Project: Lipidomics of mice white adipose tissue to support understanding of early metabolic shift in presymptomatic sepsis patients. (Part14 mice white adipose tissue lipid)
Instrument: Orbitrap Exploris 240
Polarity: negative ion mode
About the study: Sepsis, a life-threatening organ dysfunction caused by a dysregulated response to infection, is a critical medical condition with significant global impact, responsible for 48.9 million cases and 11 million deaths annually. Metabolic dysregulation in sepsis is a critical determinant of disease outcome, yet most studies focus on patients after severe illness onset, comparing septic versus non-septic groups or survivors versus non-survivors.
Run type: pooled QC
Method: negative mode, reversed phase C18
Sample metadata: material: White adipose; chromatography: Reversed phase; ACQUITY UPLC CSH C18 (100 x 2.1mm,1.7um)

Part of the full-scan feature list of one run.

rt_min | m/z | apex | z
6.55 | 878.076 | 9.7e5 | 1
6.55 | 870.046 | 9.5e5 | -
6.55 | 844.146 | 7.9e5 | -
6.56 | 611.132 | 3.6e6 | 1
6.56 | 594.042 | 2.2e6 | -
6.56 | 569.087 | 1.2e6 | -
6.56 | 201.071 | 1.0e6 | -
6.56 | 771.144 | 6.5e5 | -
6.57 | 661.108 | 3.5e6 | 1
6.57 | 767.132 | 1.3e6 | 1
6.57 | 773.145 | 9.2e5 | -
6.57 | 781.068 | 6.4e5 | -
6.57 | 657.139 | 6.2e5 | -
6.59 | 203.074 | 1.8e6 | -
6.59 | 1420.261 | 1.8e6 | -
6.59 | 1423.261 | 1.7e6 | 1
6.59 | 775.065 | 1.6e6 | -
6.59 | 816.071 | 1.3e6 | -
6.59 | 831.045 | 9.1e5 | -
6.59 | 880.074 | 8.5e5 | -
6.59 | 826.101 | 8.0e5 | -
6.59 | 639.101 | 6.8e5 | -
6.60 | 567.089 | 2.7e6 | 1
6.60 | 740.547 | 2.0e6 | -
6.60 | 842.147 | 1.1e6 | 1
6.60 | 461.115 | 9.3e5 | -
6.60 | 841.073 | 8.7e5 | -
6.60 | 896.086 | 7.6e5 | 1
6.60 | 690.168 | 7.0e5 | -
6.61 | 834.116 | 9.2e5 | -
6.61 | 783.099 | 8.4e5 | -
6.61 | 868.047 | 8.1e5 | 1
6.61 | 819.144 | 5.9e5 | -
6.62 | 800.544 | 1.9e6 | 1
6.62 | 832.092 | 1.2e6 | -
6.62 | 852.109 | 7.3e5 | -
6.62 | 1020.020 | 6.2e5 | -
6.63 | 1028.048 | 6.9e5 | -
6.64 | 817.068 | 6.2e5 | -
6.64 | 777.063 | 5.7e5 | -
6.65 | 849.112 | 1.8e6 | 1
6.65 | 821.115 | 5.6e5 | -
6.65 | 507.121 | 3.4e5 | -
6.66 | 833.089 | 3.9e5 | -
6.67 | 644.465 | 7.4e5 | -
6.68 | 590.197 | 4.3e5 | 1
6.68 | 207.837 | 3.8e5 | -
6.69 | 550.183 | 1.4e6 | 1
6.69 | 249.978 | 5.5e5 | -
6.69 | 569.195 | 4.1e5 | 1
6.69 | 440.889 | 4.0e5 | -
6.70 | 206.973 | 3.6e6 | 1
6.70 | 953.122 | 2.2e6 | 1
6.70 | 880.213 | 1.1e6 | 1
6.70 | 556.218 | 9.7e5 | 1
6.70 | 215.868 | 5.1e5 | -
6.70 | 205.840 | 4.0e5 | -
6.70 | 445.085 | 3.9e5 | -
6.70 | 600.225 | 3.7e5 | 1
6.70 | 591.329 | 3.3e5 | 1
6.72 | 877.125 | 2.1e6 | 1
6.72 | 967.173 | 1.6e6 | 1
6.72 | 371.066 | 7.0e5 | -
6.72 | 240.059 | 5.6e5 | -
6.72 | 387.097 | 5.3e5 | 1
6.72 | 221.025 | 5.0e5 | -
6.72 | 315.075 | 4.3e5 | -
6.72 | 224.028 | 3.7e5 | -
6.72 | 867.188 | 3.4e5 | -
6.74 | 1095.218 | 9.2e5 | 1
6.74 | 314.078 | 6.5e5 | -
6.74 | 241.057 | 4.6e5 | -
6.74 | 235.926 | 4.5e5 | -
6.74 | 981.225 | 3.3e5 | 1
6.75 | 1070.114 | 8.1e5 | 1
6.75 | 1080.143 | 6.4e5 | 1
6.75 | 1043.171 | 4.1e5 | 1
6.78 | 694.481 | 3.3e6 | 1
6.78 | 976.132 | 1.1e6 | 1
6.79 | 815.552 | 8.0e5 | 1
6.79 | 826.560 | 6.1e5 | 1
6.79 | 951.178 | 3.7e5 | -
6.80 | 962.079 | 2.2e6 | 1
6.80 | 949.177 | 1.2e6 | -
6.80 | 877.524 | 4.7e5 | -
6.80 | 880.153 | 3.4e5 | -
6.80 | 881.153 | 3.3e5 | 1
6.81 | 933.127 | 2.3e6 | 1
6.81 | 952.051 | 1.8e6 | 1
6.81 | 855.132 | 5.0e5 | 1
6.81 | 853.136 | 4.6e5 | 1
6.81 | 942.026 | 4.4e5 | 1
6.81 | 979.129 | 4.3e5 | -
6.82 | 909.549 | 8.7e5 | 1
6.82 | 944.020 | 5.0e5 | 1
6.85 | 966.103 | 1.5e6 | 1
6.85 | 738.507 | 9.0e5 | 1
6.86 | 1038.078 | 2.4e6 | -
6.86 | 1040.077 | 1.8e6 | 1
6.86 | 1036.097 | 5.4e5 | 1
6.88 | 929.132 | 2.2e6 | 1
6.89 | 1039.079 | 2.1e6 | -
6.89 | 956.150 | 2.0e6 | 1
6.89 | 875.146 | 8.2e5 | 1
6.89 | 802.128 | 6.1e5 | -
6.89 | 983.049 | 5.6e5 | 1
6.89 | 918.547 | 3.9e5 | -
6.91 | 1011.127 | 2.3e6 | 1
6.92 | 1020.019 | 2.0e6 | 1
6.92 | 1018.021 | 1.7e6 | 1
6.93 | 961.071 | 3.9e5 | -
6.94 | 750.529 | 9.1e5 | 1
6.94 | 1055.046 | 3.7e5 | 1
6.95 | 877.579 | 4.7e5 | -
6.95 | 1145.090 | 3.7e5 | 1
6.98 | 205.840 | 3.3e5 | -
6.98 | 207.837 | 3.3e5 | -
7.01 | 1104.066 | 1.1e6 | 1
7.01 | 1026.067 | 7.3e5 | 1
7.01 | 720.497 | 6.3e5 | 1
7.01 | 1112.096 | 5.0e5 | 1
7.02 | 1102.068 | 8.7e5 | 1
7.02 | 1094.037 | 5.1e5 | 1
7.02 | 221.842 | 3.6e5 | -
7.02 | 1092.040 | 3.5e5 | 1
7.03 | 967.173 | 1.1e6 | 1
7.03 | 1083.147 | 6.6e5 | 1
7.04 | 878.125 | 1.2e6 | -
7.04 | 1082.167 | 3.3e5 | -
7.05 | 782.637 | 1.2e6 | 1
7.05 | 876.575 | 7.9e5 | -
7.05 | 219.845 | 5.6e5 | -
7.07 | 958.072 | 1.3e6 | 1
7.07 | 956.071 | 9.0e5 | 1
7.09 | 892.085 | 4.1e5 | 1
7.10 | 873.158 | 4.0e5 | -
7.11 | 884.054 | 3.6e5 | 1
7.12 | 834.529 | 2.3e6 | 1
7.12 | 894.086 | 4.3e5 | 1
7.15 | 670.482 | 5.7e5 | 1
7.16 | 888.059 | 1.8e6 | 1
7.16 | 886.060 | 1.4e6 | 1
7.16 | 921.171 | 3.6e5 | -
7.17 | 879.124 | 1.1e6 | 1
7.17 | 371.066 | 1.0e6 | 1
7.17 | 952.141 | 3.8e5 | -
7.18 | 859.198 | 8.6e5 | 1
7.18 | 951.143 | 3.6e5 | -
7.18 | 743.193 | 3.5e5 | 1
7.20 | 999.128 | 4.8e5 | 1
7.20 | 901.245 | 3.3e5 | -
7.21 | 863.162 | 3.4e6 | 1
7.21 | 815.232 | 1.3e6 | 1
7.21 | 853.135 | 4.4e5 | -
7.21 | 922.170 | 4.0e5 | -
7.21 | 745.115 | 3.7e5 | -
7.22 | 844.532 | 9.3e5 | 1
7.22 | 930.199 | 6.1e5 | 1
7.22 | 906.502 | 5.1e5 | 1
7.22 | 956.107 | 4.1e5 | 1
7.22 | 904.120 | 3.6e5 | 1
7.23 | 727.107 | 2.3e6 | 1
7.23 | 931.144 | 6.0e5 | 1
7.23 | 854.139 | 4.4e5 | -
7.23 | 855.134 | 4.2e5 | 1
7.23 | 952.051 | 4.1e5 | 1
7.23 | 766.516 | 3.9e5 | 1
7.24 | 803.104 | 1.2e6 | 1
7.24 | 732.497 | 5.7e5 | 1
7.24 | 934.133 | 4.2e5 | 1
7.26 | 954.050 | 4.4e5 | 1
7.27 | 933.135 | 5.2e5 | -
7.27 | 801.126 | 4.6e5 | 1
7.31 | 953.536 | 4.8e5 | 1
7.33 | 1027.231 | 7.7e5 | 1
7.33 | 1095.219 | 5.1e5 | 1
7.33 | 298.047 | 3.3e5 | -
7.34 | 297.047 | 1.4e6 | -
7.35 | 976.132 | 8.4e5 | 1
7.36 | 978.133 | 9.5e5 | 1
7.36 | 956.517 | 5.5e5 | 1
7.36 | 970.101 | 5.5e5 | -
7.37 | 762.507 | 3.1e6 | 1
7.37 | 803.196 | 2.5e6 | 1
7.37 | 889.251 | 4.9e5 | 1
7.37 | 871.183 | 4.9e5 | 1
7.37 | 988.168 | 3.2e5 | 1
7.38 | 894.547 | 9.9e5 | 1
7.39 | 206.973 | 3.5e6 | 1
7.39 | 892.085 | 4.4e5 | 1
7.39 | 902.115 | 4.3e5 | 1
7.39 | 992.067 | 3.8e5 | 1
7.40 | 670.481 | 8.4e5 | 1
7.40 | 221.025 | 5.4e5 | -
7.41 | 967.173 | 8.5e5 | 1
7.41 | 210.950 | 6.3e5 | -
7.41 | 880.121 | 4.8e5 | 1
7.42 | 256.955 | 5.3e5 | -
7.45 | 219.845 | 5.0e5 | -
7.45 | 1043.173 | 4.8e5 | 1
7.46 | 746.511 | 5.4e5 | -
7.46 | 956.069 | 3.8e5 | -
7.48 | 912.029 | 4.4e5 | 1
7.49 | 720.496 | 6.9e5 | 1
7.50 | 950.181 | 3.2e6 | -
7.50 | 962.050 | 9.1e5 | 1
7.50 | 1045.172 | 4.9e5 | -
7.51 | 982.087 | 6.2e5 | 1
7.51 | 914.027 | 5.8e5 | 1
7.52 | 968.085 | 2.0e6 | 1
7.52 | 900.181 | 1.4e6 | -
7.52 | 972.080 | 6.5e5 | -
7.53 | 958.052 | 1.9e6 | 1
7.53 | 928.073 | 1.6e6 | 1
7.53 | 961.049 | 1.5e6 | -
7.53 | 861.183 | 1.1e6 | -
7.53 | 952.180 | 7.0e5 | 1
7.53 | 902.176 | 5.7e5 | -
7.53 | 203.082 | 5.5e5 | -
7.53 | 1000.090 | 4.4e5 | 1
7.53 | 863.179 | 4.1e5 | -
7.54 | 860.184 | 9.8e5 | -
7.54 | 856.133 | 4.3e5 | -
7.54 | 201.071 | 3.5e5 | -
7.56 | 653.087 | 1.7e6 | -
7.56 | 671.100 | 1.7e6 | 1
7.56 | 203.087 | 1.5e6 | -
7.56 | 654.085 | 1.3e6 | -
7.56 | 938.102 | 7.7e5 | -
7.56 | 858.187 | 4.0e5 | -
7.56 | 888.108 | 3.7e5 | -
7.57 | 960.050 | 2.0e6 | -
7.57 | 744.051 | 1.4e6 | -
7.57 | 930.114 | 1.3e6 | 1
7.57 | 920.081 | 1.3e6 | 1
7.57 | 744.209 | 1.1e6 | -
7.57 | 745.049 | 1.0e6 | 1
7.57 | 655.090 | 1.0e6 | -
7.57 | 811.127 | 9.6e5 | 1
7.57 | 862.183 | 9.5e5 | -
7.57 | 892.172 | 9.3e5 | -
7.57 | 747.515 | 8.3e5 | 1
7.57 | 731.105 | 7.0e5 | -
7.57 | 946.157 | 6.9e5 | -
7.57 | 861.548 | 5.4e5 | -
7.57 | 880.152 | 4.9e5 | 1
7.57 | 827.092 | 3.3e5 | 1
7.58 | 728.109 | 3.6e6 | -
7.58 | 970.082 | 1.8e6 | 1
7.58 | 951.180 | 1.7e6 | -
7.58 | 952.050 | 1.5e6 | 1
7.58 | 953.119 | 1.2e6 | -
7.58 | 901.179 | 8.9e5 | -
7.58 | 749.579 | 8.4e5 | 1
7.58 | 944.022 | 8.1e5 | 1
7.58 | 203.074 | 6.7e5 | -
7.58 | 855.133 | 6.1e5 | -
7.58 | 945.083 | 5.5e5 | 1
7.58 | 744.026 | 4.8e5 | -
7.59 | 788.523 | 2.7e6 | 1
7.59 | 859.184 | 1.3e6 | -
7.59 | 942.020 | 7.3e5 | 1
7.59 | 580.495 | 7.2e5 | 1
7.59 | 674.097 | 4.1e5 | -
7.60 | 729.108 | 3.0e6 | 1
7.61 | 852.575 | 3.2e6 | 1
7.61 | 937.103 | 1.8e6 | -
7.61 | 954.049 | 1.7e6 | 1
7.61 | 954.123 | 1.1e6 | 1
7.61 | 853.134 | 5.7e5 | 1
7.61 | 521.083 | 4.4e5 | -
7.61 | 567.088 | 4.2e5 | -
7.61 | 1002.093 | 3.9e5 | -
7.62 | 810.527 | 1.9e6 | 1
7.62 | 962.080 | 1.3e6 | 1
7.62 | 686.150 | 7.2e5 | -
7.62 | 887.109 | 3.6e5 | -
7.63 | 655.067 | 3.6e5 | -
7.65 | 879.118 | 7.6e5 | 1
7.65 | 877.119 | 7.2e5 | -
7.66 | 685.151 | 1.2e6 | -
7.67 | 641.106 | 1.2e6 | -
7.67 | 848.087 | 7.3e5 | -
7.67 | 969.173 | 7.2e5 | 1
7.67 | 834.565 | 6.5e5 | 1
7.67 | 1000.505 | 6.1e5 | 1
7.67 | 792.532 | 5.8e5 | 1
7.67 | 687.149 | 5.3e5 | -
7.68 | 757.191 | 2.1e6 | 1
7.68 | 505.051 | 1.8e6 | 1
7.68 | 829.193 | 1.5e6 | 1
7.68 | 445.084 | 1.4e6 | 1
7.68 | 932.517 | 8.9e5 | 1
7.68 | 916.166 | 6.5e5 | 1
7.68 | 857.120 | 6.3e5 | 1
7.68 | 968.173 | 6.2e5 | -
7.68 | 878.123 | 6.0e5 | -
7.68 | 938.534 | 4.2e5 | 1
7.68 | 639.127 | 3.7e5 | -
7.68 | 923.136 | 3.4e5 | 1
7.70 | 870.547 | 1.7e6 | 1
7.70 | 847.087 | 7.9e5 | -
7.70 | 942.069 | 4.8e5 | 1
7.70 | 824.183 | 3.5e5 | -
7.71 | 900.120 | 1.0e6 | 1
7.71 | 798.163 | 7.8e5 | 1
7.71 | 642.107 | 7.1e5 | 1
7.71 | 849.083 | 6.5e5 | 1
7.71 | 373.045 | 4.1e5 | -
7.72 | 952.097 | 1.1e6 | 1
7.72 | 890.090 | 7.7e5 | 1
7.72 | 832.192 | 3.8e5 | -
7.73 | 882.055 | 3.4e6 | 1
7.73 | 820.189 | 2.2e6 | 1
7.73 | 877.159 | 1.4e6 | 1
7.74 | 836.542 | 3.4e5 | -
7.75 | 971.093 | 3.6e5 | 1
7.77 | 688.492 | 6.2e5 | 1
7.77 | 210.950 | 4.2e5 | -
7.78 | 206.973 | 2.1e6 | 1
7.78 | 256.955 | 3.9e5 | -
7.79 | 966.103 | 9.5e5 | 1
7.79 | 976.132 | 6.9e5 | 1
7.79 | 969.095 | 5.5e5 | -
7.79 | 219.845 | 4.1e5 | -
7.79 | 956.072 | 3.6e5 | 1
7.83 | 862.092 | 3.2e6 | 1
7.83 | 854.061 | 3.0e6 | 1
7.83 | 852.063 | 2.7e6 | 1
7.83 | 968.096 | 8.6e5 | -
7.83 | 708.497 | 7.1e5 | 1
7.83 | 842.034 | 5.4e5 | 1
7.83 | 845.032 | 5.1e5 | -
7.83 | 846.030 | 5.0e5 | -
7.84 | 873.119 | 8.2e5 | 1
7.86 | 844.032 | 8.0e5 | -
7.86 | 941.160 | 6.9e5 | 1
7.87 | 872.119 | 1.5e6 | -
7.87 | 958.060 | 7.4e5 | -
7.87 | 1019.020 | 4.0e5 | -
7.88 | 1020.017 | 5.4e5 | 1
7.89 | 803.105 | 2.5e6 | 1
7.89 | 1028.049 | 1.1e6 | 1
7.89 | 898.189 | 1.1e6 | 1
7.89 | 816.177 | 8.3e5 | -
7.89 | 1011.130 | 7.6e5 | 1
7.89 | 929.131 | 6.8e5 | 1
7.90 | 922.076 | 2.4e6 | 1
7.90 | 1007.148 | 1.7e6 | 1
7.90 | 903.155 | 1.3e6 | 1
7.90 | 896.188 | 1.1e6 | -
7.90 | 897.187 | 1.0e6 | -
7.90 | 815.176 | 9.7e5 | -
7.90 | 1038.077 | 8.6e5 | 1
7.90 | 896.563 | 7.0e5 | 1
7.90 | 787.532 | 6.6e5 | -
7.90 | 959.060 | 5.9e5 | -
7.90 | 1018.019 | 4.1e5 | -
7.90 | 820.154 | 3.6e5 | -
7.91 | 932.103 | 2.4e6 | 1
7.91 | 960.053 | 8.2e5 | 1
7.91 | 958.533 | 4.2e5 | 1
7.93 | 786.528 | 1.1e6 | -
7.97 | 1050.153 | 2.7e6 | 1
7.97 | 1100.133 | 3.3e5 | -
7.99 | 877.124 | 9.1e5 | -
7.99 | 969.169 | 5.9e5 | 1
7.99 | 1028.158 | 5.6e5 | -
8.00 | 967.174 | 9.0e5 | -
8.00 | 879.125 | 5.3e5 | 1
8.00 | 1145.094 | 4.3e5 | -
8.01 | 1103.051 | 5.8e5 | 1
8.02 | 746.512 | 5.4e5 | -
8.02 | 1055.042 | 4.6e5 | 1
8.02 | 1101.053 | 3.9e5 | -
8.03 | 952.134 | 3.3e6 | -
8.03 | 951.135 | 3.2e6 | -
8.03 | 897.150 | 1.5e6 | 1
8.03 | 1043.179 | 1.5e6 | 1
8.03 | 951.071 | 1.4e6 | -
8.03 | 939.170 | 1.2e6 | -
8.03 | 958.120 | 8.7e5 | -
8.03 | 1027.156 | 8.7e5 | -
8.03 | 1085.127 | 7.1e5 | -
8.03 | 1067.068 | 7.0e5 | -
8.03 | 1071.064 | 6.9e5 | -
8.03 | 313.047 | 5.4e5 | -
8.03 | 1146.094 | 4.9e5 | -
8.04 | 1030.092 | 3.7e6 | -
8.04 | 952.108 | 3.0e6 | -
8.04 | 1035.090 | 1.8e6 | 1
8.04 | 714.508 | 9.0e5 | 1
8.04 | 731.176 | 8.1e5 | -
8.04 | 973.221 | 5.6e5 | -
8.04 | 1047.172 | 5.5e5 | -
8.04 | 759.170 | 5.5e5 | -
8.04 | 325.184 | 4.6e5 | -
8.05 | 995.124 | 9.0e5 | -
8.05 | 1147.094 | 7.3e5 | -
8.05 | 238.312 | 7.0e5 | -
